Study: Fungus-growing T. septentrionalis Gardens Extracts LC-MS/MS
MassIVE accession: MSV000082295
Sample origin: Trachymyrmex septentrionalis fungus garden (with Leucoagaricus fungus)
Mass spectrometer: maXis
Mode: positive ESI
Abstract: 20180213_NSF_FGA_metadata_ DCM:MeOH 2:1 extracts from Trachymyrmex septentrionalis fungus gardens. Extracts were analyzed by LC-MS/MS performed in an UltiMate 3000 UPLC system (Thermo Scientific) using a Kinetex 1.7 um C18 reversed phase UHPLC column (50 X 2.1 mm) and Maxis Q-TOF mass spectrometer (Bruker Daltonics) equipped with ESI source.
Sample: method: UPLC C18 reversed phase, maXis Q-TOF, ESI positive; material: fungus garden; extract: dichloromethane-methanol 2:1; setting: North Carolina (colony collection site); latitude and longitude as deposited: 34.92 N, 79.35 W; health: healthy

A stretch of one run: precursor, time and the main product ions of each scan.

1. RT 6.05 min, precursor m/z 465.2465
465.2463 (100) | 123.0845 (13) | 112.0537 (11) | 187.1362 (7) | 299.0537 (7) | 172.9322 (6) | 433.1978 (6) | 124.0861 (6) | 209.1300 (6) | 305.0591 (6) | 135.1206 (6) | 397.1942 (6) | 105.0457 (5) | 179.0956 (5)

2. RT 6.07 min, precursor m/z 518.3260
353.2452 (100) | 354.2531 (40) | 203.1424 (36) | 166.0860 (22) | 120.0802 (15) | 191.1391 (14) | 237.1194 (10) | 308.2001 (10) | 191.0888 (9) | 167.9913 (9) | 326.1999 (9) | 297.1848 (8) | 291.1399 (8) | 240.1059 (8)

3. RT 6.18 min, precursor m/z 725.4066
725.4070 (100) | 407.1624 (5) | 723.3043 (5) | 651.6210 (5) | 467.2022 (4) | 353.2159 (4) | 189.9620 (4) | 214.1306 (4) | 143.0836 (4) | 405.1372 (4) | 592.3254 (4) | 97.0604 (4) | 161.1351 (4) | 331.1787 (4)

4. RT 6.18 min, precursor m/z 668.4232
622.0267 (100) | 351.2240 (29) | 623.0454 (19) | 420.2430 (19) | 327.3062 (19) | 323.2297 (17) | 351.1275 (17) | 509.3343 (17) | 333.2116 (17) | 327.2891 (16) | 231.1653 (16) | 129.0659 (14) | 235.2475 (13) | 167.9946 (12)

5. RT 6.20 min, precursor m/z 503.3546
503.3603 (100) | 236.9262 (7) | 105.0708 (7) | 188.1086 (7) | 389.2414 (7) | 173.0371 (7) | 183.1050 (7) | 167.0936 (6) | 153.0655 (6) | 336.1931 (6) | 272.9444 (6) | 302.2101 (6) | 231.0849 (6) | 210.1003 (6)

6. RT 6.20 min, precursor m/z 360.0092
296.2984 (100) | 297.3102 (32) | 202.0446 (24) | 107.0482 (22) | 133.0680 (22) | 169.1145 (22) | 322.0889 (21) | 298.3017 (19) | 263.1542 (19) | 105.0736 (18) | 331.0157 (17) | 133.0060 (17) | 112.0419 (17) | 195.0401 (16)

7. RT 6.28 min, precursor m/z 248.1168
203.0226 (100) | 185.0083 (95) | 166.9993 (93) | 221.0321 (48) | 175.0602 (28) | 159.0308 (26) | 157.0488 (18) | 167.9941 (15) | 186.0165 (13) | 233.0516 (13) | 101.0564 (13) | 97.1035 (12) | 141.0165 (12) | 109.1051 (12)

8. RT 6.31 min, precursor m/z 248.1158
185.0092 (100) | 166.9999 (68) | 203.0188 (38) | 221.0287 (24) | 141.0275 (20) | 168.0132 (18) | 173.0560 (14) | 157.0551 (13) | 167.0877 (12) | 203.1201 (11) | 186.0609 (11) | 189.0014 (10) | 134.0898 (10) | 187.0327 (10)

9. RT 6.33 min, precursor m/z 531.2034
495.2248 (100) | 285.1081 (62) | 451.3480 (52) | 451.3273 (52) | 303.1016 (52) | 203.0287 (40) | 267.0881 (39) | 413.1500 (35) | 119.0854 (34) | 185.0143 (23) | 249.0475 (22) | 324.2177 (21) | 162.0107 (19) | 168.0104 (19)

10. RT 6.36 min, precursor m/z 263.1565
207.0930 (100) | 263.1528 (94) | 151.0310 (58) | 208.0991 (14) | 209.0916 (8) | 159.1211 (7) | 211.1260 (7) | 231.1098 (7) | 216.0997 (6) | 223.0816 (6) | 164.0361 (6) | 206.0704 (5) | 99.9850 (5) | 125.0176 (5)

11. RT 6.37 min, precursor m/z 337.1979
106.0633 (100) | 268.1037 (97) | 132.0417 (43) | 225.1035 (20) | 319.2018 (19) | 219.1334 (19) | 175.0828 (18) | 109.0719 (18) | 187.0908 (17) | 224.1202 (17) | 133.0409 (16) | 171.0960 (16) | 256.0976 (16) | 289.2324 (15)

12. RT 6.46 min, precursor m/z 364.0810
364.0838 (100) | 105.0678 (84) | 183.0809 (64) | 260.0213 (39) | 165.9788 (22) | 286.0352 (21) | 166.9829 (17) | 167.9885 (14) | 184.0828 (10) | 261.0235 (9) | 261.0481 (8) | 106.0723 (7) | 253.0739 (7) | 141.0631 (6)

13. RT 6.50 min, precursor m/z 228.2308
228.2290 (100) | 169.9901 (84) | 130.0060 (21) | 158.1545 (17) | 111.0800 (16) | 116.1049 (16) | 216.1096 (13) | 109.0060 (13) | 172.1722 (13) | 169.9628 (13) | 109.0219 (12) | 178.9726 (11) | 156.1412 (8) | 116.0024 (7)

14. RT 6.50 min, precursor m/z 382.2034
155.0149 (100) | 303.1193 (98) | 119.0618 (38) | 275.1221 (30) | 247.1221 (18) | 135.1186 (17) | 163.0303 (17) | 157.0612 (16) | 364.1945 (16) | 151.0312 (15) | 153.0907 (14) | 197.0855 (13) | 141.0679 (13) | 379.2561 (13)

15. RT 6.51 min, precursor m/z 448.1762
404.1901 (100) | 232.0415 (16) | 448.1793 (13) | 405.1958 (9) | 247.2072 (8) | 429.4412 (7) | 179.0152 (6) | 146.0181 (6) | 139.1076 (5) | 258.1004 (5) | 191.1425 (5) | 233.0479 (5) | 142.0724 (5) | 115.0748 (5)

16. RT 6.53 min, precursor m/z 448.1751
404.1840 (100) | 405.1904 (28) | 448.1746 (15) | 406.1878 (12) | 247.1216 (5) | 335.3577 (5) | 151.0788 (4) | 232.0426 (4) | 366.1502 (4) | 131.0894 (4) | 159.0788 (4) | 210.1373 (4) | 170.0691 (4) | 136.0913 (4)

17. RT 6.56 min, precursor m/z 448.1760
404.1877 (100) | 448.1771 (36) | 405.1947 (21) | 233.0416 (6) | 232.0385 (6) | 155.0156 (6) | 406.1815 (4) | 119.0594 (4) | 428.4258 (4) | 438.1540 (4) | 163.0291 (4) | 422.2049 (3) | 171.0649 (3) | 109.0626 (3)

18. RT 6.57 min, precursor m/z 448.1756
448.1756 (100) | 404.1877 (93) | 405.1890 (18) | 406.1867 (10) | 429.4295 (4) | 225.0957 (4) | 326.7239 (3) | 420.1565 (3) | 167.1451 (3) | 428.4284 (3) | 105.0722 (3) | 419.0444 (3) | 208.0494 (3) | 242.1062 (3)

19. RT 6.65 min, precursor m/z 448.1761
448.1769 (100) | 404.1868 (42) | 191.1424 (14) | 300.0490 (11) | 405.1867 (8) | 175.1099 (4) | 227.1082 (3) | 269.1542 (3) | 209.0966 (3) | 232.0411 (2) | 283.1694 (2) | 199.1078 (2) | 192.1450 (1) | 179.0144 (1)

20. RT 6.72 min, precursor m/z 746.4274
448.1734 (100) | 449.1762 (27) | 404.1866 (10) | 450.1723 (6) | 283.2612 (6) | 321.2370 (5) | 322.2401 (3) | 405.1829 (3) | 418.2692 (2) | 603.5253 (2)

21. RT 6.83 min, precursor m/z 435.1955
105.0322 (100) | 106.0367 (34) | 433.2877 (12) | 119.0873 (10) | 135.0807 (9) | 283.2821 (8) | 310.2242 (8) | 228.1686 (8) | 167.9872 (7) | 433.3293 (7) | 117.0701 (6) | 256.0688 (6) | 185.0656 (6) | 433.2442 (6)

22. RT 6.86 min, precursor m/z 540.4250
340.3180 (100) | 283.2607 (44) | 341.3224 (23) | 540.4219 (18) | 123.1153 (16) | 102.0901 (12) | 366.3338 (8) | 284.2691 (8) | 300.2871 (4) | 342.3246 (3) | 409.3101 (3) | 422.3965 (2) | 301.2957 (2) | 95.0813 (2)

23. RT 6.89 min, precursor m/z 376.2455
376.2434 (100) | 316.2213 (24) | 264.1202 (23) | 163.0301 (13) | 233.1206 (10) | 204.0975 (10) | 123.0816 (9) | 105.0715 (7) | 182.1200 (7) | 141.0739 (6) | 115.0645 (6) | 317.2256 (6) | 308.1977 (6) | 355.2187 (6)

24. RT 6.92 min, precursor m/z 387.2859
387.2897 (100) | 341.1753 (44) | 324.3269 (29) | 359.1854 (28) | 167.9958 (26) | 209.0826 (23) | 306.2865 (22) | 154.0643 (20) | 360.1294 (19) | 385.2775 (19) | 385.2501 (18) | 124.0755 (15) | 219.0774 (15) | 250.1429 (15)

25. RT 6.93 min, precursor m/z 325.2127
308.1966 (100) | 199.9643 (70) | 185.1303 (68) | 107.0815 (58) | 276.0859 (58) | 297.1213 (58) | 185.0927 (53) | 277.2034 (52) | 211.1145 (51) | 280.2163 (50) | 184.1962 (50) | 231.0280 (50) | 198.9583 (49) | 257.2151 (48)

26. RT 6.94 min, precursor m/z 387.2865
387.2833 (100) | 181.1041 (18) | 107.0898 (13) | 185.1352 (12) | 138.0899 (11) | 163.0808 (10) | 141.0705 (10) | 96.0538 (9) | 270.1508 (9) | 236.0933 (9) | 287.1411 (8) | 344.1252 (8) | 203.0898 (7) | 197.1037 (7)

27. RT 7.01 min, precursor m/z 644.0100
359.1908 (100) | 341.1793 (60) | 309.2800 (46) | 297.2809 (40) | 283.2578 (31) | 307.2239 (19) | 360.1912 (18) | 505.2720 (17) | 466.2654 (16) | 641.3683 (16) | 210.1112 (14) | 310.2917 (13) | 609.3197 (13) | 350.1771 (13)

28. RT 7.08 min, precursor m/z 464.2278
167.9927 (100) | 183.1336 (13) | 251.2344 (13) | 395.2025 (11) | 169.9905 (10) | 95.0844 (8) | 383.3233 (6) | 261.2041 (5) | 169.0204 (5) | 121.0855 (5) | 169.0007 (5) | 165.0906 (4) | 151.1495 (4) | 221.9296 (4)

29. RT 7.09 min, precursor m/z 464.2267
167.9919 (100) | 183.1356 (23) | 153.1262 (8) | 317.1868 (7) | 168.9955 (7) | 257.1736 (6) | 136.0742 (6) | 169.9877 (6) | 195.1362 (6) | 296.0132 (6) | 119.0923 (6) | 403.3410 (6) | 133.0637 (5) | 299.0609 (5)

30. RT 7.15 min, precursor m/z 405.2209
327.1720 (100) | 249.1255 (80) | 105.0686 (55) | 328.1768 (22) | 250.1290 (12) | 167.9898 (12) | 106.0719 (7) | 221.0927 (6) | 105.0241 (6) | 195.0756 (5) | 166.9862 (5) | 329.1734 (5) | 168.9956 (4) | 249.0835 (4)

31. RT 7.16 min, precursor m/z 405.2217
327.1741 (100) | 105.0689 (51) | 249.1262 (44) | 167.9942 (37) | 166.9873 (17) | 250.1330 (14) | 103.0525 (12) | 106.0712 (8) | 109.0720 (8) | 370.3057 (8) | 154.0340 (7) | 275.2428 (7) | 221.1046 (6) | 168.9927 (6)

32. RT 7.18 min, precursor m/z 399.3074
399.3055 (100) | 225.1567 (22) | 269.2160 (15) | 131.0822 (14) | 167.9944 (14) | 366.2187 (14) | 289.2229 (13) | 189.0993 (13) | 114.9677 (13) | 194.1246 (13) | 298.1835 (13) | 261.0388 (12) | 173.1325 (12) | 106.0751 (11)

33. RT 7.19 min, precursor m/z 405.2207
327.1745 (100) | 249.1254 (77) | 105.0686 (43) | 328.1757 (23) | 250.1285 (16) | 179.0871 (7) | 167.9909 (7) | 329.1818 (6) | 231.1202 (5) | 220.0838 (5) | 283.1135 (4) | 309.1736 (4) | 166.9790 (4) | 284.1193 (4)

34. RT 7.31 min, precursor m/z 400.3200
233.1485 (100) | 143.0830 (80) | 215.1380 (73) | 184.0795 (63) | 109.1067 (58) | 161.1299 (54) | 203.1099 (54) | 257.1872 (53) | 133.9898 (50) | 173.0938 (50) | 400.3239 (49) | 167.9963 (48) | 207.0699 (47) | 281.1778 (46)

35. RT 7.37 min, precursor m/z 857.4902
173.0797 (100) | 857.4876 (85) | 401.2106 (83) | 211.1306 (76) | 255.1602 (61) | 129.0532 (57) | 229.1408 (51) | 629.3539 (42) | 155.0685 (40) | 212.1331 (23) | 256.1640 (23) | 273.1672 (23) | 630.3658 (22) | 457.2763 (21)

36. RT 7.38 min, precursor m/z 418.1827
191.1421 (100) | 418.1820 (70) | 192.1445 (19) | 268.0787 (11) | 252.1553 (10) | 175.1092 (6) | 284.1393 (4) | 269.0789 (4) | 253.1541 (3) | 216.1006 (2) | 240.0852 (2) | 116.0583 (2) | 293.1867 (2)

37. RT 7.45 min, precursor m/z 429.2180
429.2187 (100) | 191.1451 (14) | 329.0717 (11) | 246.9848 (9) | 217.1328 (8) | 105.0695 (7) | 329.0425 (6) | 277.2094 (6) | 295.1621 (6) | 193.0759 (6) | 176.0175 (5) | 298.2473 (5) | 353.1601 (5) | 333.0910 (5)

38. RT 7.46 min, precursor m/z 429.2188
429.2153 (100) | 95.0872 (28) | 427.3023 (28) | 224.1084 (22) | 289.1909 (19) | 203.1595 (17) | 242.1321 (17) | 257.1075 (16) | 371.7191 (15) | 110.0598 (14) | 223.0913 (14) | 166.9875 (14) | 191.1138 (14) | 191.1397 (13)

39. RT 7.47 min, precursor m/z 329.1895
251.1419 (100) | 105.0686 (57) | 252.1458 (11) | 173.0971 (8) | 147.0799 (6) | 109.0987 (5) | 192.0917 (3) | 179.0833 (3) | 218.1068 (3) | 142.0634 (3) | 223.1511 (3) | 155.0855 (3) | 180.0912 (3) | 224.1150 (3)

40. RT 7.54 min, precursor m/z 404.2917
404.2888 (100) | 171.1375 (80) | 249.1277 (70) | 327.1741 (54) | 105.0690 (29) | 120.0785 (22) | 222.1105 (15) | 321.3275 (11) | 181.0981 (10) | 192.0969 (10) | 250.1368 (9) | 106.0372 (9) | 285.1039 (8) | 171.1087 (8)

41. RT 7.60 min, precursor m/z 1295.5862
659.2845 (100) | 660.2844 (29) | 637.3017 (13) | 1295.5848 (10) | 977.9362 (8) | 977.4307 (7) | 638.3083 (7) | 661.2937 (7) | 659.7732 (4) | 978.4272 (4) | 978.9229 (3) | 677.3009 (2)

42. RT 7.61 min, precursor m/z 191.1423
191.1407 (100) | 175.1101 (51) | 147.0790 (27) | 161.0938 (16) | 135.0776 (13) | 148.0806 (12) | 176.1133 (11) | 107.0479 (11) | 105.0689 (10) | 160.0785 (9) | 163.1116 (9) | 133.0641 (8) | 109.0913 (7) | 121.0717 (7)

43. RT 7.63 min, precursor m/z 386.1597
386.1585 (100) | 260.0200 (86) | 135.0802 (66) | 167.9930 (61) | 166.9839 (35) | 107.0480 (19) | 168.9929 (15) | 121.0651 (12) | 261.0235 (11) | 149.0934 (10) | 133.0998 (9) | 163.1134 (8) | 136.0803 (8) | 191.1430 (6)

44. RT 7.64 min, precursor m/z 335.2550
335.2523 (100) | 277.2195 (55) | 224.1241 (46) | 167.9898 (41) | 333.2768 (26) | 174.1208 (23) | 217.1966 (22) | 299.2565 (20) | 147.1165 (20) | 333.1479 (19) | 275.1582 (18) | 161.1289 (18) | 95.0847 (17) | 111.0762 (17)

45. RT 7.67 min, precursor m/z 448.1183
279.9333 (100) | 199.9662 (50) | 165.9784 (16) | 166.9872 (16) | 281.9293 (15) | 428.4262 (10) | 280.9331 (8) | 201.9616 (6) | 261.9265 (4) | 263.9135 (3) | 200.9713 (3) | 209.1337 (2) | 445.4394 (2) | 263.1512 (2)

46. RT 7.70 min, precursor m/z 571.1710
571.1687 (100) | 569.5278 (32) | 404.1835 (20) | 399.0255 (17) | 551.5195 (6) | 401.0296 (5) | 405.1896 (5) | 331.3027 (3) | 317.2579 (3) | 400.0267 (3) | 569.3155 (3) | 145.1043 (2) | 378.1565 (2) | 377.0445 (2)

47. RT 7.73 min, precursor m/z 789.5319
789.5328 (100) | 184.0728 (48) | 185.0760 (6) | 787.4594 (5) | 205.0961 (4) | 133.0963 (3) | 106.0686 (3) | 506.8709 (3) | 183.1179 (3) | 389.2419 (3) | 786.5189 (3) | 602.9933 (3) | 129.0717 (3) | 170.1020 (2)

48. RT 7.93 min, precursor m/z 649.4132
649.4127 (100) | 647.4044 (19) | 311.2919 (19) | 646.4756 (13) | 147.1180 (10) | 312.2952 (8) | 136.0815 (6) | 166.0844 (6) | 351.2918 (6) | 205.1028 (5) | 524.3278 (5) | 467.2029 (5) | 326.1133 (5) | 646.3813 (5)

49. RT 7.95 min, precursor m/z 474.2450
191.1418 (100) | 474.2438 (66) | 418.1828 (55) | 173.1318 (33) | 152.0167 (18) | 419.1856 (15) | 192.1438 (10) | 268.0781 (8) | 145.1003 (7) | 324.1382 (7) | 225.1273 (7) | 420.1842 (4) | 135.0774 (4) | 131.0865 (4)

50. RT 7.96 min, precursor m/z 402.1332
119.0827 (100) | 284.0558 (42) | 167.9932 (17) | 120.0850 (13) | 157.0992 (7) | 285.0542 (6) | 251.0681 (6) | 286.0451 (5) | 169.9821 (5) | 117.0685 (5) | 105.0702 (5) | 106.0671 (4) | 250.0709 (4) | 168.9891 (3)

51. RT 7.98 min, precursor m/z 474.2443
191.1454 (100) | 474.2456 (92) | 173.1312 (49) | 418.1848 (48) | 183.0783 (23) | 225.1281 (18) | 167.9960 (16) | 268.0745 (15) | 419.1559 (15) | 131.0845 (15) | 95.0293 (15) | 335.1798 (15) | 151.0245 (15) | 174.1343 (14)

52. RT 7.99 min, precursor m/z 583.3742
583.3731 (100) | 368.3495 (46) | 369.3519 (14) | 311.2934 (14) | 312.2995 (9) | 558.0179 (8) | 355.1125 (8) | 117.0724 (8) | 381.1248 (6) | 581.3947 (6) | 123.1125 (6) | 284.2952 (5) | 507.2825 (5) | 277.0636 (5)

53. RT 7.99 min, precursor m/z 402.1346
119.0814 (100) | 167.9884 (78) | 321.2209 (31) | 284.0512 (30) | 147.0443 (29) | 214.1227 (26) | 305.1470 (23) | 157.0992 (23) | 278.1819 (22) | 177.1422 (21) | 109.0976 (17) | 129.0664 (17) | 169.9798 (17) | 120.0895 (16)

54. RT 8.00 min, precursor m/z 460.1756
237.1267 (100) | 209.1317 (31) | 356.1140 (30) | 293.1878 (20) | 238.1286 (18) | 460.1739 (15) | 105.0696 (9) | 215.1414 (8) | 222.1014 (6) | 357.1155 (6) | 210.1338 (5) | 294.1949 (5) | 300.0487 (5) | 358.1090 (4)

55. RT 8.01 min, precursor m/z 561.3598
561.3578 (100) | 311.2928 (25) | 559.3782 (10) | 559.4200 (9) | 395.2530 (7) | 559.3323 (7) | 503.3175 (6) | 223.1047 (6) | 312.2881 (6) | 163.0277 (5) | 166.0881 (5) | 311.2300 (5) | 251.9715 (5) | 256.1992 (5)

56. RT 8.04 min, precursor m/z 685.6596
324.3234 (100) | 362.3388 (65) | 325.3269 (23) | 242.2482 (18) | 363.3447 (11) | 280.2605 (8) | 100.1117 (7) | 210.1848 (6) | 263.2385 (6) | 326.3295 (6) | 245.2257 (5) | 161.1301 (3) | 185.1344 (3) | 362.2812 (3)

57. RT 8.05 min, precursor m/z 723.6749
362.3404 (100) | 363.3449 (17) | 245.2263 (10) | 297.1347 (10) | 225.2001 (9) | 100.1108 (9) | 721.3740 (7) | 551.4940 (7) | 721.4908 (6) | 720.4768 (6) | 699.2979 (6) | 549.4863 (6) | 217.0799 (5) | 552.4935 (5)

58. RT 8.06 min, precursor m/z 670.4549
670.4568 (100) | 117.0897 (6) | 362.3468 (5) | 310.3080 (4) | 622.0394 (4) | 447.2931 (4) | 667.5625 (4) | 363.2474 (4) | 331.2145 (4) | 217.1599 (4) | 245.0750 (4) | 173.1335 (3) | 505.3466 (3) | 116.0657 (3)

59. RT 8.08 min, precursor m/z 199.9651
166.9865 (100) | 165.9730 (65) | 138.9654 (24) | 167.9726 (18) | 199.9657 (13) | 135.0141 (11) | 103.0346 (8) | 131.9501 (6) | 122.0025 (5)

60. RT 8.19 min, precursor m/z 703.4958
703.4957 (100) | 184.0725 (5) | 700.4834 (4) | 699.9771 (3) | 311.2958 (1) | 701.4787 (1) | 604.5432 (1) | 700.9626 (1) | 699.4745 (1) | 283.2117 (1) | 579.3683 (1) | 700.0544 (1) | 285.2336 (1) | 312.3000 (1)
